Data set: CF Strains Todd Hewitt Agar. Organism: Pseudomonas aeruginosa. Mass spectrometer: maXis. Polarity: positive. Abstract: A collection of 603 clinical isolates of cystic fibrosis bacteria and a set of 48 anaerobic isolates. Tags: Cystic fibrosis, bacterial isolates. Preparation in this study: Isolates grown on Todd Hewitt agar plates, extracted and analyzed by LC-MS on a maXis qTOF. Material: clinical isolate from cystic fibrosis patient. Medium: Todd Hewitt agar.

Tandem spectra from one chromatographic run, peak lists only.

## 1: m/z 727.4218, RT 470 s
[
727.421=100
315.105=36
685.436=27
435.306=25
581.369=22
503.248=19
183.171=16
582.365=14
435.359=12
111.082=12
97.915=10
412.275=10
211.127=10
397.270=10
437.228=10
172.032=10
276.123=10
436.231=10
591.511=9
569.854=9
391.679=9
662.409=9
]

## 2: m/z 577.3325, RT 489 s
[
379.172=100
407.200=44
380.174=33
577.336=23
233.112=17
104.992=13
149.017=9
275.127=6
408.200=6
408.224=6
86.099=6
187.061=6
259.133=6
194.138=5
233.074=5
150.018=5
379.257=5
165.844=5
237.220=5
215.103=5
500.855=5
263.204=5
]

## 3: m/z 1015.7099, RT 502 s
[
685.437=100
686.438=22
689.332=11
351.152=10
687.442=10
175.133=10
135.001=9
731.445=9
604.343=9
797.469=9
354.258=9
186.123=8
324.191=8
729.455=8
357.145=8
362.379=8
680.084=8
357.280=8
911.391=8
687.533=8
352.192=7
359.147=7
]

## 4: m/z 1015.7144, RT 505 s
[
685.437=100
686.439=50
687.444=20
688.456=10
357.153=10
704.454=6
353.265=4
689.434=4
142.027=4
498.797=4
354.293=4
635.560=4
358.165=4
687.508=4
284.262=3
673.239=3
684.811=3
354.263=3
659.435=3
353.342=3
446.173=3
686.616=3
]

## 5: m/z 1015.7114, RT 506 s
[
685.436=100
686.441=55
687.448=11
353.269=5
688.440=4
685.553=4
685.539=4
685.972=3
207.174=3
669.365=3
656.294=3
357.217=2
374.010=2
97.102=2
237.210=2
688.264=2
369.265=2
391.683=2
651.130=2
142.954=2
676.828=2
]

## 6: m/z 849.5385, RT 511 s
[
519.258=100
520.265=32
551.503=19
353.275=16
552.512=15
301.117=13
243.038=11
834.583=9
323.099=9
379.280=9
206.954=8
465.355=8
731.424=8
350.255=8
519.782=8
709.378=8
354.243=8
495.286=8
847.653=7
847.607=7
471.908=7
117.991=7
]

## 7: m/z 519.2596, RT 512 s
[
519.261=100
517.373=28
307.109=20
473.295=15
251.150=15
186.164=14
168.788=14
137.927=14
516.316=13
181.051=12
275.152=12
177.093=12
235.169=12
263.138=12
252.124=11
345.210=11
411.198=10
176.071=10
231.062=10
364.194=10
368.352=10
419.227=10
]

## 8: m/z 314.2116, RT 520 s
[
175.063=100
146.060=41
188.073=37
202.086=25
186.055=18
183.066=18
84.081=16
105.041=16
156.079=16
136.927=15
148.088=15
312.273=15
186.093=14
184.070=14
134.058=13
159.066=13
174.054=13
136.121=12
149.063=12
174.074=11
200.071=11
188.103=11
]

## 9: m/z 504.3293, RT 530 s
[
504.329=100
444.303=65
190.122=40
163.111=24
194.112=22
147.081=17
218.119=17
425.790=17
249.110=17
388.252=17
176.066=16
330.161=16
392.207=16
393.202=16
206.120=16
180.141=15
219.113=15
250.886=15
401.254=15
272.147=15
236.129=14
133.031=14
]

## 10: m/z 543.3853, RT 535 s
[
543.382=100
87.049=18
490.973=16
119.089=16
260.174=16
263.171=13
540.363=13
283.257=12
284.299=12
223.062=11
119.050=11
403.152=11
404.314=10
541.528=10
200.063=10
140.074=9
175.144=9
316.959=9
178.961=9
316.174=9
465.157=8
279.243=8
]

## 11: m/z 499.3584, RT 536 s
[
499.360=100
497.284=14
173.095=14
496.338=14
164.934=13
284.259=12
242.246=12
441.216=11
496.442=11
254.263=11
456.342=11
141.043=10
197.088=10
227.877=10
324.213=10
210.141=10
141.099=10
385.168=10
335.223=9
223.101=9
297.213=9
275.041=8
]

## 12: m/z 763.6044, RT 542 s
[
393.296=100
394.300=20
184.073=17
395.305=14
81.074=5
358.394=5
418.324=5
175.138=5
97.076=4
102.131=4
761.479=4
393.398=4
495.406=4
760.492=4
244.168=4
109.099=4
339.265=4
607.394=4
115.075=4
212.832=4
395.936=4
496.411=4
]

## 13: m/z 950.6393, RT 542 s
[
288.195=100
289.199=31
286.180=31
287.184=13
685.425=6
126.861=3
286.221=3
211.980=3
671.300=3
290.171=3
186.058=3
286.307=3
224.168=3
246.718=3
287.152=3
291.266=3
229.145=3
290.197=3
216.116=3
495.255=2
145.089=2
283.200=2
]

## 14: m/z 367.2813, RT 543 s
[
324.324=100
367.279=30
231.096=26
314.293=26
131.087=24
301.212=24
339.714=24
349.311=23
179.096=23
325.340=21
325.252=15
149.094=14
365.136=13
]

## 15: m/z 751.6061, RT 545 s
[
393.297=100
394.303=37
381.298=32
685.428=24
608.393=20
551.330=19
382.294=18
579.534=16
663.449=15
607.392=14
393.354=13
395.283=12
332.114=12
194.122=11
365.288=11
686.437=11
109.105=11
360.928=11
286.290=11
166.126=10
169.057=10
394.357=10
]

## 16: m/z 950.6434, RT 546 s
[
288.196=100
286.179=57
289.201=30
287.184=7
288.063=5
686.514=5
87.046=4
285.184=4
378.239=3
309.197=3
175.136=3
198.158=3
290.198=3
604.369=3
163.968=3
176.000=3
664.443=3
241.143=3
217.952=3
363.986=3
805.836=3
289.326=3
]

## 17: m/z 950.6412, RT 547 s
[
288.196=100
286.179=41
289.198=31
287.182=15
288.160=7
607.405=5
663.447=4
708.960=4
209.176=4
290.192=4
99.083=4
285.208=3
288.132=3
222.131=3
155.105=3
505.657=3
285.124=3
87.962=3
266.753=3
286.240=3
685.434=3
709.537=3
]

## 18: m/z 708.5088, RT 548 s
[
663.462=100
495.264=47
607.390=40
664.451=32
552.338=28
564.519=28
551.332=26
705.494=21
240.057=20
649.502=20
176.071=19
184.076=19
176.132=18
194.030=18
538.558=18
457.017=17
184.111=16
202.067=16
284.111=16
234.192=16
391.160=16
615.395=15
]

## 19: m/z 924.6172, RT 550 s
[
260.164=100
922.008=21
261.166=16
258.147=8
923.010=7
262.172=5
591.536=3
589.520=3
592.518=3
607.381=3
922.125=3
577.897=3
261.786=3
319.164=3
204.083=2
342.305=2
260.018=2
261.135=2
685.434=2
125.857=2
260.064=2
264.866=2
]

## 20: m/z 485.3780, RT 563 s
[
485.380=100
125.101=13
367.251=11
131.087=11
136.121=11
223.811=10
300.205=10
430.375=10
311.294=10
179.070=9
180.173=9
434.265=9
483.339=9
202.961=8
299.249=8
443.288=8
256.264=7
431.130=7
149.021=7
432.283=7
361.233=6
423.299=6
]

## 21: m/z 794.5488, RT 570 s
[
663.453=100
607.391=93
551.327=60
130.161=51
608.395=36
664.456=32
552.328=25
132.101=25
665.465=20
131.161=15
496.239=12
609.399=11
495.266=11
663.598=10
664.566=9
551.933=9
582.467=9
99.079=8
283.777=8
181.122=7
301.855=7
402.299=7
]

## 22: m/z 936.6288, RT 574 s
[
274.180=100
276.161=73
275.183=41
277.163=19
272.164=16
272.199=15
270.178=9
275.274=7
175.065=6
278.155=6
229.940=6
274.114=6
273.163=6
685.426=5
272.238=5
224.892=5
273.990=5
726.595=5
87.044=5
159.087=5
274.280=5
305.985=5
]

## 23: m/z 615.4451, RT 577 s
[
615.448=100
611.888=24
177.115=17
133.087=14
221.180=14
331.168=14
102.129=13
265.245=13
117.093=13
252.188=12
507.760=12
134.086=12
469.385=12
192.138=11
421.248=11
219.178=11
123.121=11
265.158=11
136.084=11
515.567=11
407.370=10
594.076=10
]

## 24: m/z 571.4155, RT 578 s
[
571.416=100
89.060=24
403.200=22
247.086=21
136.181=19
137.094=19
134.090=17
191.991=17
239.056=16
371.219=16
293.277=16
205.082=15
247.121=15
287.148=15
431.217=15
196.159=14
284.288=14
239.148=14
353.248=14
569.370=14
177.106=13
311.300=13
]

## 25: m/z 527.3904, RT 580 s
[
527.390=100
525.281=9
81.074=8
286.185=8
135.114=8
177.125=8
291.204=8
322.022=8
93.070=7
505.773=7
121.080=7
257.082=7
157.137=7
243.125=7
341.184=7
134.019=7
417.202=6
169.096=6
329.243=6
184.887=6
118.972=6
87.097=6
]

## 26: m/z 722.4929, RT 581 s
[
685.435=100
607.390=21
551.330=20
686.437=15
663.453=15
495.266=11
664.457=7
552.335=7
608.396=6
578.519=5
496.270=4
609.391=3
665.465=2
577.519=2
]

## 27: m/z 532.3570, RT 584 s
[
532.358=100
529.410=33
118.086=19
144.078=18
447.412=17
309.199=16
133.085=16
413.248=15
329.236=15
351.190=15
166.087=14
313.225=14
301.181=14
369.292=14
403.271=14
405.334=14
216.157=14
307.189=14
365.162=13
474.377=13
492.287=13
191.106=13
]

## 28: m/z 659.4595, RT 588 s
[
551.325=100
659.460=98
495.265=89
607.391=47
439.201=33
599.442=27
334.122=17
547.332=16
578.465=15
353.208=14
552.335=14
465.333=11
577.454=10
496.263=10
223.147=7
89.060=7
195.145=7
417.272=7
438.917=6
530.391=6
656.420=6
172.823=6
]

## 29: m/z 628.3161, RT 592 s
[
497.279=100
498.283=29
628.323=29
154.025=22
441.219=14
626.333=13
471.766=12
256.133=11
157.127=11
343.134=11
351.242=11
603.250=11
358.341=10
185.828=10
224.046=10
265.192=10
426.393=10
500.289=10
389.240=10
625.421=10
358.063=10
282.141=9
]

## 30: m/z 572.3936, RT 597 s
[
572.391=100
461.301=90
331.235=68
512.369=67
247.110=53
266.143=52
459.226=49
248.127=49
248.099=45
174.125=43
460.256=42
235.206=41
148.057=36
119.033=35
222.143=35
306.323=35
449.670=35
288.123=35
540.355=35
133.089=34
213.834=34
431.346=34
]

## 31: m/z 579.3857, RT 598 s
[
579.389=100
577.374=45
87.047=18
577.490=17
435.307=17
149.155=15
359.249=15
274.141=14
243.283=14
373.161=14
95.091=14
447.329=14
210.152=13
372.351=13
193.123=13
149.094=12
175.131=12
325.306=12
421.237=12
511.360=12
201.127=12
463.316=12
]

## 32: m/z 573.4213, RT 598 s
[
573.421=100
571.418=22
248.132=21
248.086=21
453.179=20
332.243=18
359.238=17
412.320=16
571.500=15
265.148=15
391.180=14
179.067=14
233.077=14
299.225=13
335.223=13
407.270=13
419.366=13
462.308=13
465.245=13
283.121=13
331.235=13
378.251=13
]

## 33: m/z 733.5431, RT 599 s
[
733.540=100
591.535=50
592.535=21
133.083=12
731.016=10
314.274=9
298.311=8
186.123=8
400.904=8
359.159=8
157.130=7
562.367=7
290.940=7
317.179=7
389.766=7
490.366=7
565.270=7
189.130=7
371.155=7
537.484=7
309.119=7
696.141=7
]

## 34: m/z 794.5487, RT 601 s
[
663.452=100
130.159=76
607.392=38
608.389=33
551.332=30
664.454=29
132.104=24
665.455=20
552.340=19
175.130=16
495.272=12
663.579=11
86.099=10
131.035=10
69.996=10
316.322=10
554.872=10
334.091=10
342.214=10
552.403=10
301.101=10
666.459=10
]

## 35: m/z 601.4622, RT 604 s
[
601.464=100
259.127=12
211.098=8
149.132=7
227.198=7
357.182=7
155.080=7
148.122=7
467.392=7
581.476=7
214.089=7
340.153=7
471.208=7
399.224=6
431.187=6
598.530=6
250.192=6
260.165=6
266.165=6
557.590=6
284.814=6
498.342=6
]

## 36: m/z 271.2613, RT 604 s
[
175.062=100
188.069=63
146.060=50
147.065=28
186.056=20
202.087=18
92.052=12
163.027=12
222.847=11
159.071=11
256.255=10
146.012=10
184.069=9
200.111=9
209.072=9
67.030=9
87.060=9
104.048=9
158.061=9
190.954=9
244.820=9
148.088=8
]

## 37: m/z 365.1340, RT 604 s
[
183.184=100
149.098=63
134.104=61
193.081=58
197.065=55
350.318=54
184.186=52
321.052=50
148.965=48
193.117=44
225.073=43
186.112=40
190.043=40
305.161=39
323.153=37
143.132=36
110.097=31
313.172=26
167.108=22
]

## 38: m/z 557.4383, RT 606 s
[
557.439=100
105.073=4
125.096=4
185.097=3
516.172=3
138.135=3
143.109=3
267.218=3
442.297=3
555.510=3
153.131=3
185.065=3
164.098=3
171.135=3
175.020=3
415.155=3
518.972=3
154.134=3
349.270=3
555.431=3
284.155=2
555.880=2
]

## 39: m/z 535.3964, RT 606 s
[
535.397=100
313.273=29
256.277=20
282.280=18
210.048=15
162.054=15
443.268=15
467.201=15
285.258=15
266.000=14
177.091=14
329.240=14
95.087=14
237.219=13
530.341=13
94.949=13
355.146=13
420.343=13
515.323=13
283.286=12
365.136=12
239.737=12
]

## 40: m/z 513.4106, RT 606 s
[
513.411=100
241.198=6
511.365=5
202.992=5
241.232=4
244.211=4
132.104=4
469.318=4
495.495=4
163.145=4
511.389=4
470.310=4
289.106=4
355.975=4
430.277=4
470.403=4
503.702=4
177.109=4
457.279=4
402.230=4
304.208=3
248.166=3
]

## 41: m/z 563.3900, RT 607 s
[
563.386=100
349.234=51
561.325=50
327.346=26
237.152=26
561.390=19
204.115=18
282.305=18
310.341=17
407.274=17
101.900=17
560.373=16
561.265=16
408.280=16
282.272=16
516.321=15
211.127=15
327.155=15
337.105=15
389.173=15
485.269=15
515.378=15
]

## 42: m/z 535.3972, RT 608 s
[
535.394=100
223.130=27
281.288=23
279.155=22
282.276=21
284.071=16
156.035=16
532.433=15
47.944=14
84.025=13
205.088=13
470.678=13
441.210=12
80.945=12
474.377=12
486.368=12
484.305=12
299.323=11
532.857=11
313.273=11
475.382=11
177.149=11
]

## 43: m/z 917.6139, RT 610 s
[
471.238=100
415.173=92
527.298=84
581.235=58
637.302=54
694.367=38
528.301=35
693.359=31
731.412=25
620.292=25
675.351=23
563.227=21
619.291=20
259.165=19
749.427=18
416.175=18
638.302=18
583.365=17
472.240=16
732.417=14
582.242=14
473.241=13
]

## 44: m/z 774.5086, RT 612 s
[
774.507=100
714.487=25
772.498=20
770.507=16
353.175=15
772.566=13
334.168=13
389.248=11
156.099=11
771.524=10
132.102=10
222.127=9
715.487=9
333.143=9
606.362=9
332.141=9
410.243=9
455.262=8
462.143=8
621.422=8
637.313=8
734.862=8
]

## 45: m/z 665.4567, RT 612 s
[
665.459=100
311.296=48
663.460=48
495.260=36
353.229=33
477.313=33
335.214=31
551.324=27
608.387=27
553.318=25
496.278=23
478.318=22
649.435=22
157.107=21
176.065=21
607.396=21
193.122=21
292.121=20
306.179=20
211.126=19
386.791=19
551.399=19
]

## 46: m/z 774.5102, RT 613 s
[
774.507=100
772.485=16
334.165=14
714.489=13
716.500=11
175.154=10
373.256=10
407.333=10
371.236=9
131.055=9
471.234=9
95.058=9
117.091=9
414.279=9
115.079=8
353.181=8
435.334=8
771.456=8
288.156=8
186.123=8
493.085=8
747.995=8
]

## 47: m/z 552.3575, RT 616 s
[
550.626=100
552.353=54
176.074=19
135.050=12
479.427=11
299.081=11
121.063=11
233.177=11
123.945=10
283.271=10
87.083=10
281.244=10
549.408=10
111.117=9
130.174=9
436.435=9
165.931=9
399.341=9
185.038=9
240.229=9
300.161=8
349.215=8
]

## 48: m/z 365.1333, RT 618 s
[
167.070=100
324.329=100
213.099=97
228.967=92
184.170=79
305.158=71
106.070=70
349.326=70
143.135=68
199.967=68
232.136=62
319.146=58
253.196=56
336.209=50
363.202=47
184.886=44
]

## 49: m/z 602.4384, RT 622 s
[
602.438=100
600.422=25
490.316=24
225.073=15
491.313=15
488.292=14
545.373=14
433.294=13
433.252=12
378.195=9
279.154=8
434.300=7
233.110=7
237.186=7
378.142=7
221.138=6
380.198=6
83.905=6
179.075=6
447.038=6
226.078=5
215.147=5
]

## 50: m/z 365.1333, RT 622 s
[
349.317=100
324.316=82
184.187=75
94.978=74
183.198=71
181.153=69
107.966=64
301.136=61
186.186=59
264.165=58
365.132=58
266.279=56
318.313=55
255.205=49
284.300=49
188.079=46
352.387=44
236.773=42
290.852=42
317.207=41
227.907=39
338.280=39
]

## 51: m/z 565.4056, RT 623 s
[
565.403=100
377.265=34
381.262=34
310.312=27
378.268=21
282.279=17
311.304=16
281.296=14
563.362=12
379.264=9
562.885=9
97.100=9
456.218=9
350.229=9
427.789=9
183.060=8
205.127=8
272.153=8
309.324=8
142.005=8
284.811=8
123.046=8
]

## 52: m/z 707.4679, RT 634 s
[
707.467=100
646.464=35
313.380=24
551.323=24
704.446=23
705.491=23
705.429=21
409.780=20
240.867=20
371.161=19
489.322=19
235.129=18
621.326=18
139.005=18
267.139=18
293.131=18
620.424=18
642.740=18
704.989=17
175.043=17
582.379=16
704.492=16
]

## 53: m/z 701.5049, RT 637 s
[
701.506=100
699.474=34
157.122=26
117.091=24
273.694=21
206.141=18
256.152=18
589.384=17
699.417=17
132.100=17
698.440=17
195.073=16
670.919=16
659.335=15
342.725=15
241.053=15
698.374=15
115.075=14
234.173=14
311.080=14
477.288=14
99.078=14
]

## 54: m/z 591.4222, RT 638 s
[
591.421=100
377.264=72
407.273=32
588.556=32
378.271=17
589.406=15
589.555=14
237.142=13
310.310=13
403.272=13
408.280=12
379.241=11
475.388=10
409.298=9
529.463=9
392.735=9
501.275=9
259.956=8
200.133=8
477.262=8
528.480=8
86.095=8
]

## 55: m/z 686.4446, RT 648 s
[
686.435=100
683.434=44
331.220=30
233.176=27
684.441=21
276.166=20
683.486=20
335.200=20
145.090=20
243.159=19
258.164=19
625.129=19
186.129=18
316.210=18
399.230=17
619.535=16
316.850=16
620.287=16
164.011=15
200.121=15
432.337=15
493.320=15
]

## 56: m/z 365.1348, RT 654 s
[
221.858=100
223.748=89
363.311=75
93.072=71
196.870=71
195.059=68
324.331=68
324.356=63
363.254=62
135.003=41
]

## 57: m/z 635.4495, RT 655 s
[
635.446=100
633.431=55
523.326=34
524.318=31
311.301=22
521.309=19
633.558=17
283.261=13
111.126=11
467.199=11
559.857=11
220.115=11
525.329=11
411.203=11
118.097=10
117.059=10
184.862=10
278.244=10
157.120=10
303.220=10
349.033=10
589.323=10
]

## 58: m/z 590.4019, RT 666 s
[
587.546=100
588.550=82
310.302=18
216.927=17
573.411=17
200.877=14
191.115=14
342.738=13
157.102=13
327.336=13
587.465=13
295.008=12
117.093=12
215.146=12
442.382=12
467.318=11
253.216=11
588.464=11
123.048=10
199.131=10
387.228=10
186.130=10
]

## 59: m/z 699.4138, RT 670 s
[
699.411=100
331.205=8
233.173=8
589.308=8
521.201=7
322.696=6
646.377=6
262.136=6
74.000=6
696.296=6
652.463=6
595.854=6
197.168=6
424.272=6
134.016=6
187.070=6
90.976=5
294.746=5
322.200=5
501.325=5
86.096=5
119.087=5
]

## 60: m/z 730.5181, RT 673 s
[
730.517=100
294.130=75
727.972=31
727.466=29
391.275=26
728.476=26
686.432=23
87.046=20
576.898=18
114.136=18
477.318=18
405.209=17
132.003=17
276.117=17
211.092=17
107.083=16
592.709=16
631.055=16
109.096=16
195.150=16
591.515=16
728.324=15
]

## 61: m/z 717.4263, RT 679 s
[
497.279=100
717.433=54
498.280=46
714.439=19
258.877=18
661.364=17
186.121=17
537.263=17
497.339=16
660.372=16
194.077=16
421.514=15
542.334=15
715.050=15
193.162=15
544.368=15
152.112=15
409.310=15
441.201=15
550.550=15
185.132=14
225.020=14
]

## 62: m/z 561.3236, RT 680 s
[
559.383=100
561.322=73
559.514=32
309.319=22
457.274=21
130.160=19
193.197=19
558.447=19
226.968=18
535.218=18
252.737=17
328.296=17
557.428=17
120.986=17
358.157=17
233.159=16
515.325=16
558.412=16
445.216=16
197.113=15
338.206=15
363.182=14
]

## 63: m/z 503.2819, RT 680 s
[
503.281=100
457.278=39
501.423=28
501.363=25
463.298=19
184.893=18
135.003=17
399.262=17
139.038=16
281.254=14
445.229=14
416.026=14
214.928=13
268.992=13
361.185=13
307.137=13
399.227=13
501.197=13
399.083=12
275.281=12
316.945=11
500.352=11
]
